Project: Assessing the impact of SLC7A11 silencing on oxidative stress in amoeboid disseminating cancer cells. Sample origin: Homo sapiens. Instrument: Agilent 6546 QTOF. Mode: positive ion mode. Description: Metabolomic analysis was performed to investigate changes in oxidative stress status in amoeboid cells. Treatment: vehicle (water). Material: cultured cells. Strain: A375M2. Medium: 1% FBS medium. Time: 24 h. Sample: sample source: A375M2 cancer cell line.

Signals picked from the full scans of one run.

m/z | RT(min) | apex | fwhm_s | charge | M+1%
183.112 | 11.04 | 5.9e3 | 4 | - | -
457.069 | 11.04 | 5.5e3 | 4 | - | -
230.047 | 11.06 | 3.0e4 | 5 | - | -
416.084 | 11.06 | 1.9e4 | 4 | - | -
410.068 | 11.06 | 1.2e4 | 5 | - | -
494.267 | 11.06 | 1.1e4 | 4 | - | -
158.026 | 11.06 | 9.6e3 | 4 | - | -
1419.782 | 11.06 | 8.4e3 | 8 | 1 | 68
326.130 | 11.07 | 1.9e4 | 7 | - | -
536.277 | 11.07 | 1.0e4 | 4 | - | -
741.921 | 11.07 | 1.0e4 | 12 | 2 | 49
738.443 | 11.07 | 9.7e3 | 7 | 2 | 64
337.135 | 11.07 | 7.2e3 | 10 | - | -
370.096 | 11.07 | 6.9e3 | 5 | - | -
560.267 | 11.07 | 6.9e3 | 5 | - | -
732.405 | 11.07 | 5.4e3 | 7 | - | -
740.920 | 11.09 | 3.0e4 | 6 | 2 | 74
501.608 | 11.09 | 1.1e4 | 8 | 3 | 75
495.935 | 11.09 | 8.9e3 | 7 | - | -
806.959 | 11.09 | 6.5e3 | 14 | - | -
255.132 | 11.11 | 3.3e4 | 5 | - | -
216.122 | 11.11 | 1.1e4 | 4 | - | -
501.612 | 11.11 | 1.1e4 | 7 | 3 | 77
751.388 | 11.11 | 6.2e3 | 12 | - | -
517.938 | 11.12 | 3.3e4 | 7 | 3 | 67
304.210 | 11.12 | 2.6e4 | 5 | - | -
762.934 | 11.12 | 1.6e4 | 13 | 2 | 93
857.459 | 11.12 | 1.0e4 | 7 | 1 | 53
182.189 | 11.12 | 8.0e3 | 4 | - | -
765.411 | 11.14 | 3.6e4 | 7 | 2 | 80
516.285 | 11.14 | 1.6e4 | 6 | 3 | 65
510.610 | 11.14 | 6.6e3 | 5 | 3 | 104
1002.138 | 11.14 | 6.1e3 | 4 | - | -
763.934 | 11.14 | 6.1e3 | 11 | - | -
514.634 | 11.14 | 5.6e3 | 5 | - | -
567.295 | 11.16 | 1.5e4 | 5 | - | -
532.613 | 11.17 | 2.5e4 | 7 | 3 | 85
533.303 | 11.17 | 1.4e4 | 5 | - | -
530.961 | 11.17 | 1.2e4 | 7 | 3 | 95
787.425 | 11.19 | 2.6e4 | 7 | 2 | 77
784.946 | 11.19 | 1.1e4 | 16 | 2 | 94
196.915 | 11.19 | 8.9e3 | 14 | - | -
576.639 | 11.19 | 8.7e3 | 13 | - | -
429.141 | 11.21 | 1.2e4 | 10 | - | -
547.289 | 11.22 | 1.8e4 | 13 | 3 | 74
809.437 | 11.22 | 1.3e4 | 14 | 2 | 95
853.460 | 11.22 | 5.4e3 | 12 | - | -
545.637 | 11.24 | 1.1e4 | 6 | 3 | 78
831.448 | 11.26 | 8.3e3 | 12 | 2 | 92
561.964 | 11.27 | 1.4e4 | 7 | 3 | 75
304.152 | 11.27 | 1.2e4 | 7 | - | -
560.311 | 11.27 | 8.8e3 | 13 | 3 | 69
611.321 | 11.27 | 6.6e3 | 5 | - | -
281.172 | 11.27 | 5.7e3 | 4 | - | -
828.974 | 11.27 | 5.5e3 | 5 | - | -
304.210 | 11.29 | 2.4e4 | 5 | - | -
318.140 | 11.29 | 1.9e4 | 5 | - | -
562.297 | 11.29 | 8.3e3 | 13 | - | -
576.974 | 11.29 | 7.0e3 | 13 | - | -
1000.669 | 11.29 | 5.5e3 | 12 | - | -
574.986 | 11.31 | 5.7e3 | 10 | 3 | 99
326.867 | 11.31 | 5.6e3 | 23 | - | -
105.953 | 11.34 | 9.2e3 | 43 | - | -
297.086 | 11.34 | 8.7e3 | 4 | - | -
591.314 | 11.34 | 6.0e3 | 11 | 3 | 76
353.114 | 11.36 | 2.1e4 | 7 | 1 | 31
331.106 | 11.36 | 8.6e3 | 7 | - | -
160.041 | 11.36 | 8.2e3 | 6 | - | -
317.191 | 11.36 | 6.3e3 | 16 | - | -
904.321 | 11.36 | 5.5e3 | 6 | - | -
174.057 | 11.37 | 7.7e3 | 6 | - | -
654.768 | 11.39 | 5.5e3 | 37 | - | -
360.199 | 11.41 | 1.2e4 | 5 | - | -
146.059 | 11.42 | 3.2e4 | 5 | - | -
130.064 | 11.42 | 2.2e4 | 5 | - | -
118.064 | 11.42 | 1.9e4 | 5 | - | -
103.955 | 11.42 | 1.9e4 | 59 | - | -
158.082 | 11.42 | 1.9e4 | 5 | - | -
143.072 | 11.42 | 1.4e4 | 6 | - | -
115.053 | 11.42 | 1.2e4 | 5 | - | -
846.463 | 11.42 | 6.1e3 | 4 | - | -
132.080 | 11.44 | 3.6e4 | 5 | - | -
144.079 | 11.44 | 2.1e4 | 5 | - | -
313.118 | 11.44 | 1.4e4 | 8 | 1 | 30
117.056 | 11.44 | 1.2e4 | 5 | - | -
170.059 | 11.44 | 9.5e3 | 4 | - | -
142.064 | 11.44 | 9.4e3 | 4 | - | -
488.247 | 11.46 | 8.4e3 | 4 | - | -
375.039 | 11.47 | 1.3e4 | 9 | - | -
377.037 | 11.47 | 5.8e3 | 6 | - | -
229.139 | 11.52 | 5.7e3 | 7 | - | -
204.038 | 11.54 | 6.5e3 | 10 | - | -
287.068 | 11.56 | 3.6e4 | 5 | 1 | 14
332.125 | 11.56 | 3.5e4 | 5 | 1 | 14
155.080 | 11.56 | 2.7e4 | 5 | - | -
235.073 | 11.56 | 2.6e4 | 5 | - | -
218.047 | 11.56 | 1.7e4 | 6 | - | -
574.029 | 11.56 | 1.4e4 | 5 | - | -
326.868 | 11.56 | 6.6e3 | 12 | - | -
264.897 | 11.56 | 6.4e3 | 32 | - | -
749.992 | 11.56 | 5.9e3 | 5 | - | -
169.096 | 11.57 | 1.5e4 | 5 | - | -
445.361 | 11.57 | 1.2e4 | 4 | - | -
126.127 | 11.57 | 9.1e3 | 45 | - | -
321.129 | 11.57 | 9.0e3 | 6 | - | -
196.915 | 11.57 | 8.8e3 | 24 | - | -
295.069 | 11.57 | 7.9e3 | 5 | - | -
110.008 | 11.57 | 6.1e3 | 36 | - | -
214.926 | 11.59 | 1.4e4 | 11 | - | -
396.894 | 11.59 | 7.1e3 | 46 | - | -
176.979 | 11.59 | 5.8e3 | 30 | - | -
329.155 | 11.61 | 6.1e3 | 7 | - | -
144.080 | 11.62 | 3.1e4 | 5 | - | -
143.072 | 11.62 | 2.5e4 | 4 | - | -
374.106 | 11.62 | 2.3e4 | 5 | - | -
115.053 | 11.62 | 2.1e4 | 5 | - | -
368.097 | 11.62 | 1.9e4 | 5 | - | -
142.064 | 11.62 | 1.4e4 | 4 | - | -
170.059 | 11.62 | 1.4e4 | 4 | - | -
199.070 | 11.62 | 1.2e4 | 5 | - | -
527.022 | 11.62 | 1.1e4 | 5 | - | -
544.052 | 11.62 | 1.0e4 | 4 | - | -
105.044 | 11.62 | 9.2e3 | 4 | - | -
213.072 | 11.62 | 8.5e3 | 5 | - | -
149.059 | 11.62 | 8.2e3 | 4 | - | -
143.080 | 11.62 | 7.4e3 | 4 | - | -
217.132 | 11.62 | 5.8e3 | 4 | - | -
117.056 | 11.64 | 3.5e4 | 5 | - | -
104.049 | 11.64 | 2.9e4 | 6 | - | -
263.137 | 11.64 | 2.6e4 | 5 | - | -
505.041 | 11.64 | 2.4e4 | 5 | - | -
146.095 | 11.64 | 1.8e4 | 6 | - | -
131.048 | 11.64 | 1.7e4 | 4 | - | -
107.048 | 11.64 | 1.3e4 | 5 | - | -
329.078 | 11.64 | 1.1e4 | 5 | - | -
172.074 | 11.64 | 1.1e4 | 4 | - | -
129.069 | 11.64 | 1.1e4 | 4 | - | -
192.101 | 11.64 | 9.0e3 | 4 | - | -
681.004 | 11.64 | 8.0e3 | 4 | - | -
397.066 | 11.64 | 5.8e3 | 4 | - | -
251.123 | 11.64 | 5.5e3 | 8 | - | -
443.187 | 11.72 | 1.2e4 | 5 | - | -
247.103 | 11.74 | 3.2e4 | 5 | - | -
275.104 | 11.77 | 1.2e4 | 5 | - | -
345.185 | 11.81 | 9.5e3 | 10 | - | -
588.822 | 11.81 | 6.6e3 | 19 | - | -
339.205 | 11.82 | 1.5e4 | 4 | - | -
787.404 | 11.84 | 1.3e4 | 5 | 2 | 81
776.414 | 11.86 | 2.3e4 | 5 | 2 | 100
239.087 | 11.92 | 1.2e4 | 4 | - | -
134.070 | 11.92 | 1.1e4 | 5 | - | -
387.101 | 11.94 | 1.7e4 | 4 | - | -
405.112 | 11.94 | 1.3e4 | 4 | - | -
228.067 | 11.94 | 7.8e3 | 4 | - | -
201.100 | 11.94 | 6.7e3 | 144 | - | -
324.048 | 11.96 | 3.0e4 | 5 | - | -
1120.528 | 11.96 | 1.5e4 | 6 | - | -
1201.702 | 11.96 | 1.3e4 | 8 | - | -
1121.925 | 11.96 | 1.3e4 | 5 | 1 | 60
1201.849 | 11.96 | 1.3e4 | 7 | - | -
1050.558 | 11.96 | 1.1e4 | 10 | 1 | 97
1120.126 | 11.96 | 1.1e4 | 9 | 3 | 149
1200.488 | 11.96 | 1.1e4 | 9 | 1 | 77
1120.053 | 11.96 | 9.2e3 | 8 | 3 | 178
1123.190 | 11.96 | 9.0e3 | 6 | - | -
1201.931 | 11.96 | 8.8e3 | 4 | - | -
1051.624 | 11.96 | 8.8e3 | 11 | - | -
1202.061 | 11.96 | 8.7e3 | 8 | - | -
1054.366 | 11.96 | 8.3e3 | 5 | - | -
1133.525 | 11.96 | 8.3e3 | 10 | - | -
1292.374 | 11.96 | 8.1e3 | 8 | - | -
1294.061 | 11.96 | 7.6e3 | 5 | - | -
989.813 | 11.96 | 6.8e3 | 6 | - | -
1295.835 | 11.96 | 5.9e3 | 7 | - | -
1121.391 | 11.96 | 5.8e3 | 8 | 3 | 236
1125.783 | 11.96 | 5.7e3 | 5 | - | -
1123.256 | 11.97 | 1.6e4 | 5 | - | -
1120.193 | 11.97 | 1.5e4 | 6 | - | -
1121.788 | 11.97 | 1.4e4 | 6 | - | -
1120.328 | 11.97 | 1.4e4 | 6 | - | -
1200.213 | 11.97 | 1.3e4 | 7 | - | -
1201.774 | 11.97 | 1.3e4 | 7 | - | -
1203.275 | 11.97 | 1.2e4 | 5 | - | -
1121.655 | 11.97 | 1.2e4 | 5 | - | -
1120.261 | 11.97 | 1.2e4 | 9 | - | -
1200.280 | 11.97 | 1.2e4 | 8 | - | -
1121.851 | 11.97 | 1.2e4 | 7 | - | -
1051.811 | 11.97 | 1.2e4 | 6 | - | -
1051.680 | 11.97 | 1.2e4 | 10 | - | -
1200.127 | 11.97 | 1.1e4 | 9 | 2 | 76
1120.593 | 11.97 | 1.1e4 | 7 | 1 | 111
1200.348 | 11.97 | 1.1e4 | 8 | - | -
1292.602 | 11.97 | 1.1e4 | 6 | - | -
1121.989 | 11.97 | 1.1e4 | 6 | 1 | 45
1201.990 | 11.97 | 1.1e4 | 7 | - | -
1203.417 | 11.97 | 1.1e4 | 6 | - | -
1203.353 | 11.97 | 1.0e4 | 7 | - | -
1050.431 | 11.97 | 9.5e3 | 7 | - | -
1203.487 | 11.97 | 9.4e3 | 8 | - | -
1050.183 | 11.97 | 9.1e3 | 6 | - | -
1050.492 | 11.97 | 8.9e3 | 7 | - | -
1201.632 | 11.97 | 8.9e3 | 9 | 2 | 120
1292.452 | 11.97 | 8.8e3 | 8 | - | -
1053.121 | 11.97 | 8.6e3 | 7 | - | -
1294.292 | 11.97 | 8.4e3 | 5 | - | -
1200.560 | 11.97 | 8.2e3 | 7 | 1 | 102
1204.919 | 11.97 | 8.2e3 | 7 | - | -
1051.933 | 11.97 | 8.2e3 | 5 | 1 | 95
1203.630 | 11.97 | 8.1e3 | 10 | - | -
1123.525 | 11.97 | 7.8e3 | 4 | - | -
1120.066 | 11.97 | 7.7e3 | 4 | 3 | 210
1123.058 | 11.97 | 7.6e3 | 6 | 3 | 110
988.700 | 11.97 | 7.6e3 | 4 | - | -
1200.061 | 11.97 | 7.5e3 | 8 | 2 | 126
1050.246 | 11.97 | 7.4e3 | 6 | - | -
1204.985 | 11.97 | 6.7e3 | 6 | - | -
1051.991 | 11.97 | 6.3e3 | 7 | - | -
1295.900 | 11.97 | 6.0e3 | 7 | - | -
1050.367 | 11.99 | 1.5e4 | 7 | - | -
1052.996 | 11.99 | 1.1e4 | 6 | - | -
1053.244 | 11.99 | 1.1e4 | 5 | - | -
1200.413 | 11.99 | 1.0e4 | 6 | - | -
1123.322 | 11.99 | 9.6e3 | 6 | - | -
1059.431 | 11.99 | 9.1e3 | 10 | - | -
1050.309 | 11.99 | 8.8e3 | 6 | - | -
1052.865 | 11.99 | 8.5e3 | 4 | - | -
1123.119 | 11.99 | 8.1e3 | 4 | - | -
1292.677 | 11.99 | 7.7e3 | 8 | - | -
1050.616 | 11.99 | 7.2e3 | 6 | - | -
244.155 | 12.01 | 1.9e4 | 4 | - | -
1209.414 | 12.01 | 9.9e3 | 7 | - | -
1201.913 | 12.01 | 9.7e3 | 5 | - | -
1210.774 | 12.01 | 9.5e3 | 7 | - | -
1121.867 | 12.01 | 9.1e3 | 5 | - | -
1128.795 | 12.01 | 8.7e3 | 7 | - | -
1209.348 | 12.01 | 8.5e3 | 5 | - | -
1129.928 | 12.01 | 7.9e3 | 5 | - | -
1128.859 | 12.01 | 7.4e3 | 6 | - | -
1124.726 | 12.01 | 7.2e3 | 6 | - | -
1058.369 | 12.01 | 7.2e3 | 8 | 1 | 106
1210.916 | 12.01 | 7.1e3 | 9 | - | -
1131.591 | 12.01 | 7.0e3 | 8 | - | -
1203.211 | 12.01 | 6.6e3 | 5 | 3 | 121
1133.188 | 12.01 | 6.4e3 | 9 | - | -
1208.994 | 12.01 | 5.8e3 | 8 | 2 | 137
1053.303 | 12.01 | 5.6e3 | 8 | - | -
162.126 | 12.02 | 3.1e4 | 5 | - | -
1128.657 | 12.02 | 1.3e4 | 7 | - | -
1129.992 | 12.02 | 8.9e3 | 5 | - | -
1210.706 | 12.02 | 8.9e3 | 8 | - | -
1209.212 | 12.02 | 8.8e3 | 7 | - | -
1209.057 | 12.02 | 8.8e3 | 4 | - | -
1132.994 | 12.02 | 8.4e3 | 4 | - | -
1128.598 | 12.02 | 8.2e3 | 13 | - | -
1059.622 | 12.02 | 8.1e3 | 6 | - | -
1212.491 | 12.02 | 7.9e3 | 5 | - | -
345.186 | 12.02 | 7.7e3 | 7 | - | -
1209.129 | 12.02 | 7.4e3 | 6 | - | -
1210.496 | 12.02 | 7.1e3 | 5 | - | -
1131.394 | 12.02 | 7.1e3 | 5 | - | -
1058.309 | 12.02 | 7.0e3 | 5 | - | -
1058.177 | 12.02 | 6.7e3 | 7 | - | -
1133.054 | 12.02 | 6.0e3 | 5 | - | -
1060.936 | 12.02 | 5.9e3 | 4 | - | -
1130.192 | 12.04 | 9.7e3 | 9 | - | -
1128.526 | 12.04 | 8.7e3 | 7 | - | -
214.926 | 12.04 | 8.5e3 | 10 | - | -
269.134 | 12.04 | 8.4e3 | 10 | - | -
1209.199 | 12.04 | 8.3e3 | 9 | - | -
1059.561 | 12.04 | 7.8e3 | 7 | 1 | 81
1130.327 | 12.04 | 7.3e3 | 5 | - | -
1131.724 | 12.04 | 7.1e3 | 8 | - | -
1210.847 | 12.04 | 7.1e3 | 9 | - | -
1061.061 | 12.04 | 7.0e3 | 4 | - | -
1201.711 | 12.04 | 6.8e3 | 6 | - | -
1128.396 | 12.04 | 6.0e3 | 7 | 3 | 131
1131.654 | 12.04 | 5.6e3 | 4 | - | -
1212.564 | 12.06 | 7.1e3 | 11 | - | -
1130.066 | 12.06 | 7.1e3 | 4 | - | -
1302.301 | 12.06 | 5.5e3 | 7 | - | -
364.147 | 12.07 | 9.8e3 | 5 | - | -
1209.281 | 12.07 | 8.8e3 | 10 | - | -
195.111 | 12.09 | 2.6e4 | 5 | - | -
277.113 | 12.09 | 1.8e4 | 5 | - | -
279.118 | 12.09 | 6.4e3 | 9 | - | -
107.048 | 12.11 | 7.6e3 | 5 | - | -
102.045 | 12.11 | 5.5e3 | 4 | - | -
103.053 | 12.12 | 3.3e4 | 6 | - | -
104.048 | 12.12 | 2.9e4 | 6 | - | -
130.064 | 12.12 | 2.8e4 | 6 | - | -
146.095 | 12.12 | 2.1e4 | 5 | - | -
372.150 | 12.12 | 1.5e4 | 4 | - | -
505.040 | 12.12 | 1.5e4 | 5 | - | -
574.281 | 12.12 | 1.5e4 | 5 | - | -
117.056 | 12.12 | 1.4e4 | 5 | - | -
263.137 | 12.12 | 1.3e4 | 5 | - | -
129.069 | 12.12 | 1.2e4 | 5 | - | -
172.074 | 12.12 | 1.1e4 | 4 | - | -
329.081 | 12.12 | 1.1e4 | 5 | - | -
527.020 | 12.12 | 7.8e3 | 4 | - | -
105.043 | 12.12 | 7.4e3 | 4 | - | -
131.048 | 12.12 | 6.9e3 | 4 | - | -
203.116 | 12.12 | 6.6e3 | 4 | - | -
396.895 | 12.12 | 5.6e3 | 17 | - | -
389.210 | 12.14 | 9.1e3 | 4 | - | -
418.875 | 12.14 | 5.5e3 | 23 | - | -
331.206 | 12.24 | 2.1e4 | 13 | 1 | 23
257.133 | 12.24 | 6.4e3 | 7 | - | -
965.389 | 12.26 | 5.6e3 | 10 | - | -
868.136 | 12.27 | 8.4e3 | 14 | - | -
935.077 | 12.29 | 6.0e3 | 7 | - | -
934.987 | 12.29 | 5.8e3 | 5 | - | -
868.065 | 12.31 | 1.1e4 | 11 | - | -
934.831 | 12.31 | 7.7e3 | 7 | - | -
869.782 | 12.31 | 6.6e3 | 5 | - | -
869.635 | 12.31 | 6.5e3 | 11 | - | -
936.452 | 12.31 | 6.3e3 | 9 | - | -
934.619 | 12.31 | 5.9e3 | 9 | - | -
1012.660 | 12.32 | 9.3e3 | 11 | - | -
934.922 | 12.32 | 8.7e3 | 6 | - | -
868.207 | 12.32 | 8.6e3 | 13 | - | -
867.995 | 12.32 | 8.5e3 | 8 | - | -
934.685 | 12.32 | 8.1e3 | 13 | - | -
891.208 | 12.32 | 7.5e3 | 16 | - | -
1012.754 | 12.32 | 7.4e3 | 8 | - | -
1012.492 | 12.32 | 7.2e3 | 11 | - | -
891.134 | 12.32 | 7.1e3 | 8 | - | -
868.287 | 12.32 | 6.8e3 | 8 | - | -
1023.079 | 12.32 | 6.5e3 | 6 | - | -
891.281 | 12.32 | 6.4e3 | 9 | - | -
867.919 | 12.32 | 6.3e3 | 14 | - | -
878.782 | 12.32 | 6.3e3 | 12 | - | -
936.532 | 12.32 | 6.0e3 | 14 | - | -
1014.411 | 12.34 | 9.5e3 | 7 | - | -
877.143 | 12.34 | 9.0e3 | 11 | - | -
876.927 | 12.34 | 8.3e3 | 12 | - | -
1022.997 | 12.34 | 7.9e3 | 13 | - | -
944.613 | 12.34 | 7.3e3 | 18 | - | -
1024.994 | 12.34 | 7.2e3 | 9 | - | -
876.853 | 12.34 | 7.0e3 | 10 | - | -
1022.909 | 12.34 | 6.7e3 | 4 | - | -
878.637 | 12.34 | 6.4e3 | 11 | - | -
1117.896 | 12.34 | 6.0e3 | 8 | - | -
1104.805 | 12.34 | 5.9e3 | 5 | - | -
810.396 | 12.34 | 5.5e3 | 8 | - | -
992.740 | 12.36 | 1.4e4 | 10 | - | -
1082.804 | 12.36 | 1.0e4 | 11 | - | -
916.300 | 12.36 | 8.8e3 | 11 | - | -
878.714 | 12.36 | 8.4e3 | 10 | - | -
818.533 | 12.36 | 7.6e3 | 9 | - | -
944.538 | 12.36 | 7.3e3 | 11 | - | -
1227.389 | 12.36 | 6.9e3 | 11 | - | -
1104.626 | 12.36 | 6.9e3 | 13 | - | -
869.707 | 12.36 | 6.8e3 | 7 | - | -
935.228 | 12.36 | 6.2e3 | 6 | - | -
1026.659 | 12.36 | 6.0e3 | 7 | - | -
1227.492 | 12.36 | 5.9e3 | 10 | - | -
1349.532 | 12.36 | 5.7e3 | 8 | - | -
818.669 | 12.36 | 5.6e3 | 10 | - | -
1014.229 | 12.36 | 5.5e3 | 9 | 3 | 114
916.457 | 12.37 | 9.8e3 | 6 | - | -
992.997 | 12.37 | 9.6e3 | 5 | - | -
1023.159 | 12.37 | 8.8e3 | 22 | - | -
1082.907 | 12.37 | 8.6e3 | 4 | - | -
877.070 | 12.37 | 8.3e3 | 11 | - | -
934.847 | 12.37 | 8.1e3 | 12 | - | -
818.599 | 12.37 | 7.3e3 | 9 | - | -
947.915 | 12.37 | 6.9e3 | 9 | - | -
994.582 | 12.37 | 6.7e3 | 5 | - | -
1120.258 | 12.37 | 6.3e3 | 8 | - | -
994.662 | 12.37 | 6.3e3 | 13 | - | -
918.065 | 12.37 | 6.1e3 | 6 | - | -
876.784 | 12.37 | 6.0e3 | 6 | 2 | 109
1104.899 | 12.37 | 6.0e3 | 9 | - | -
1014.652 | 12.37 | 6.0e3 | 13 | - | -
944.459 | 12.39 | 1.3e4 | 10 | - | -
377.214 | 12.39 | 1.3e4 | 4 | - | -
992.658 | 12.39 | 1.2e4 | 9 | - | -
992.824 | 12.39 | 1.0e4 | 10 | - | -
1082.712 | 12.39 | 9.3e3 | 5 | - | -
934.605 | 12.39 | 8.9e3 | 13 | - | -
916.379 | 12.39 | 8.8e3 | 8 | - | -
1082.988 | 12.39 | 8.6e3 | 10 | - | -
1012.577 | 12.39 | 8.1e3 | 15 | - | -
944.230 | 12.39 | 8.0e3 | 13 | - | -
878.568 | 12.39 | 7.6e3 | 11 | - | -
946.148 | 12.39 | 7.4e3 | 12 | - | -
994.737 | 12.39 | 7.4e3 | 7 | - | -
1016.235 | 12.39 | 7.0e3 | 7 | - | -
936.607 | 12.39 | 7.0e3 | 12 | - | -
1033.497 | 12.39 | 7.0e3 | 10 | - | -
934.910 | 12.39 | 6.3e3 | 12 | - | -
1012.739 | 12.39 | 6.1e3 | 9 | - | -
947.756 | 12.39 | 6.0e3 | 5 | - | -
992.920 | 12.39 | 5.9e3 | 9 | - | -
921.995 | 12.39 | 5.9e3 | 10 | - | -
1115.625 | 12.39 | 5.8e3 | 6 | - | -
946.005 | 12.39 | 5.5e3 | 6 | - | -
916.608 | 12.41 | 9.6e3 | 9 | - | -
876.995 | 12.41 | 9.3e3 | 14 | - | -
